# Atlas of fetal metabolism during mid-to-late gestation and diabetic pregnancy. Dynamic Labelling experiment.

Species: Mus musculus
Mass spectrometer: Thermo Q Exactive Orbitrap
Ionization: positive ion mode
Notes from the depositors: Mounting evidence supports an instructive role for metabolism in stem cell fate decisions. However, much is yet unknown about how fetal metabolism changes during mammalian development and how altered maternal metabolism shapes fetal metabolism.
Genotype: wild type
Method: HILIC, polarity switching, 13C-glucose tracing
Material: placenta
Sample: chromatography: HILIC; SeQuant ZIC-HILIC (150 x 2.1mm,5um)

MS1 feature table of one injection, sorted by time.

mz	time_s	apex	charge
370.0253	1443	1.2e4	-
132.0763	1443	5.8e3	-
835.7536	1443	3.1e3	-
140.0680	1447	3.9e3	-
171.1162	1447	2.6e3	-
101.0791	1447	2.3e3	-
90.0916	1450	3.9e4	-
112.0988	1450	4.2e3	-
110.0714	1450	4.2e3	-
133.1006	1450	2.8e3	-
445.1182	1450	2.8e3	-
198.1847	1450	2.6e3	-
226.1066	1454	3.2e3	-
283.1018	1457	3.9e3	-
242.2832	1457	2.8e3	-
665.8180	1461	3.4e3	-
97.0399	1461	2.7e3	-
275.2571	1461	2.7e3	-
291.1691	1461	2.3e3	-
427.1794	1461	2.2e3	-
112.1080	1464	2.5e4	-
113.1180	1464	7.6e3	-
204.1224	1464	3.9e3	-
132.1015	1464	3.8e3	-
185.1531	1464	3.7e3	-
529.9229	1464	3.4e3	-
213.0355	1464	2.5e3	-
262.1427	1464	2.4e3	-
355.3668	1467	3.9e3	-
140.0701	1467	3.0e3	-
128.0816	1467	2.2e3	-
552.3881	1471	3.3e3	-
446.4243	1471	3.3e3	-
447.3454	1471	2.6e3	-
228.1224	1474	3.6e3	-
463.9519	1474	3.1e3	-
700.7635	1474	3.0e3	-
200.2003	1474	2.7e3	-
157.0851	1474	2.6e3	-
327.3358	1478	3.2e3	-
133.0857	1478	2.8e3	-
138.0547	1478	2.7e3	-
300.1431	1478	1.9e3	-
128.9386	1481	6.3e3	-
623.8269	1481	3.9e3	-
141.1382	1481	3.7e3	-
98.0714	1481	3.3e3	-
466.8547	1481	3.1e3	-
121.0281	1481	2.2e3	-
261.1585	1485	2.9e3	-
482.4031	1485	2.8e3	-
403.8847	1485	2.4e3	-
240.1697	1485	2.4e3	-
95.0857	1488	7.1e4	-
212.1048	1488	3.5e3	-
90.0916	1491	3.6e4	-
144.0805	1495	3.6e3	-
126.0659	1495	2.8e3	-
531.8291	1495	2.7e3	-
249.1842	1495	2.0e3	-
234.9291	1498	5.8e3	-
212.0862	1498	4.8e3	-
111.0442	1498	4.3e3	-
244.1899	1498	3.0e3	-
212.1637	1498	2.7e3	-
174.1483	1498	2.4e3	-
128.9481	1505	5.5e4	-
146.9250	1505	4.0e3	-
102.9744	1505	3.0e3	-
181.1581	1505	2.2e3	-
113.1184	1508	7.3e3	-
124.0390	1508	3.1e3	-
103.9557	1508	2.5e3	-
90.0916	1512	3.5e4	-
250.9991	1512	3.2e3	-
98.9843	1512	2.8e3	-
206.0662	1512	2.7e3	-
255.2307	1512	2.4e3	-
95.0857	1515	7.4e4	-
112.1079	1515	2.8e4	-
128.9369	1515	7.2e3	-
130.0316	1515	2.4e3	-
234.9278	1519	6.9e3	-
707.8077	1519	3.5e3	-
215.1636	1519	2.9e3	-
877.7445	1519	2.8e3	-
394.3512	1519	2.3e3	-
100.0395	1519	2.1e3	-
90.0916	1522	3.5e4	-
413.8584	1522	6.5e3	-
83.0859	1522	4.1e3	-
488.4151	1522	3.6e3	-
133.1005	1522	3.3e3	-
593.8040	1522	3.2e3	-
208.9329	1522	2.8e3	-
100.0758	1525	3.8e4	-
128.9687	1525	1.1e4	-
625.7839	1525	5.9e3	-
112.1248	1525	5.4e3	-
315.2523	1525	3.5e3	-
